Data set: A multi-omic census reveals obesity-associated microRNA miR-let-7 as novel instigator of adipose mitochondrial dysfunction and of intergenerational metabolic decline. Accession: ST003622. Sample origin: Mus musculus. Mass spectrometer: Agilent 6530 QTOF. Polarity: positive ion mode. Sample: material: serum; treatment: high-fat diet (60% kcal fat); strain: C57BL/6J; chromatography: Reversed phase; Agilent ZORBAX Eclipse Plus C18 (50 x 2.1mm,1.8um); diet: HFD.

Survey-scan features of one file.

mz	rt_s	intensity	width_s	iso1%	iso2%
438.981	85	1.1e4	2	23	14
193.034	85	7.4e3	2	-	-
147.029	85	6.7e3	2	-	-
615.036	85	4.8e3	2	25	-
258.111	85	4.4e3	3	-	-
252.972	85	4.4e3	3	-	-
437.974	85	4.3e3	2	-	-
312.112	85	3.2e4	2	15	-
314.088	85	1.1e4	3	15	-
106.086	85	1.1e4	25	-	-
287.980	85	8.3e3	4	12	10
407.039	85	7.0e3	2	24	-
274.093	85	5.7e3	4	-	-
294.102	85	5.4e3	2	-	-
236.999	86	1.9e4	4	7	3
451.007	86	4.5e3	4	22	-
307.024	86	4.3e3	4	-	-
290.135	87	6.8e3	3	-	-
129.052	88	9.2e3	2	-	-
135.004	88	7.9e3	3	-	-
385.129	89	8.4e3	2	19	8
248.150	89	6.1e4	2	12	-
334.045	89	4.7e3	2	-	-
613.160	89	2.7e5	3	26	13
635.141	89	3.4e4	3	28	22
484.116	89	7.8e3	3	21	14
651.112	89	5.3e3	3	33	24
307.085	90	2.7e5	3	27	-
667.078	90	7.2e3	3	28	22
202.119	90	6.4e3	6	-	-
241.155	90	4.6e3	20	-	-
262.129	90	1.7e4	2	-	-
126.066	90	4.2e3	2	-	-
130.050	91	2.2e5	2	6	-
153.041	91	8.7e4	3	7	1
259.093	91	1.9e4	2	12	-
152.032	91	1.0e4	2	-	-
84.045	91	7.9e3	2	-	-
175.022	91	5.0e3	3	-	-
263.124	91	5.1e3	3	-	-
114.065	94	5.9e3	23	-	-
154.048	95	7.6e3	3	-	-
132.074	95	6.5e3	3	-	-
388.110	96	5.7e3	3	30	-
113.035	97	5.6e4	3	-	-
245.077	97	2.4e4	3	13	-
267.059	97	8.9e3	2	10	-
331.168	97	4.7e3	3	21	-
87.045	97	5.6e3	3	-	-
140.068	97	5.5e3	9	11	-
248.150	98	4.4e4	3	13	-
344.134	98	7.9e3	4	19	-
204.130	99	2.1e4	2	-	-
339.156	100	1.3e5	3	18	3
361.138	100	4.7e3	3	18	-
261.145	101	1.6e4	2	13	5
182.082	102	9.6e5	3	10	1
165.055	102	1.1e5	3	10	1
136.076	102	9.1e4	3	11	-
123.045	102	2.2e4	3	9	-
119.050	102	1.0e4	3	-	-
204.063	102	1.0e4	2	14	-
147.045	102	7.1e3	3	-	-
280.091	102	5.4e3	3	-	-
248.150	103	1.4e4	3	18	-
182.985	105	4.9e3	16	16	-
141.959	105	9.0e3	16	-	-
158.003	106	5.5e3	15	-	-
100.076	106	6.9e3	18	-	-
371.605	107	5.2e3	3	29	-
189.074	107	4.5e3	4	-	-
132.102	109	1.6e6	3	7	1
86.097	109	3.3e5	3	6	-
101.024	109	2.0e4	4	-	-
261.021	109	6.2e3	4	-	-
162.998	110	9.0e3	4	7	-
261.018	110	5.9e3	3	-	-
322.108	110	4.5e3	3	-	-
279.029	110	8.9e3	4	-	-
275.008	110	5.7e3	4	-	-
213.980	110	1.6e4	5	-	-
339.156	112	9.0e4	3	20	3
100.076	112	6.8e3	4	-	-
276.144	113	5.6e3	4	20	-
294.156	113	3.0e4	3	15	-
268.105	114	2.2e5	3	13	2
136.062	114	1.8e4	3	8	-
233.060	115	1.0e4	3	9	-
337.107	115	6.3e3	2	-	-
87.045	115	1.1e4	3	-	-
200.000	115	4.7e3	3	-	-
127.037	115	4.5e3	3	-	-
149.019	115	8.4e3	3	-	-
132.102	119	2.1e6	4	7	1
86.097	119	4.0e5	4	6	-
154.083	119	4.3e3	3	-	-
276.144	123	7.0e3	10	16	-
294.155	123	3.0e4	6	15	-
297.072	126	2.0e4	3	11	-
275.090	126	1.9e4	3	-	-
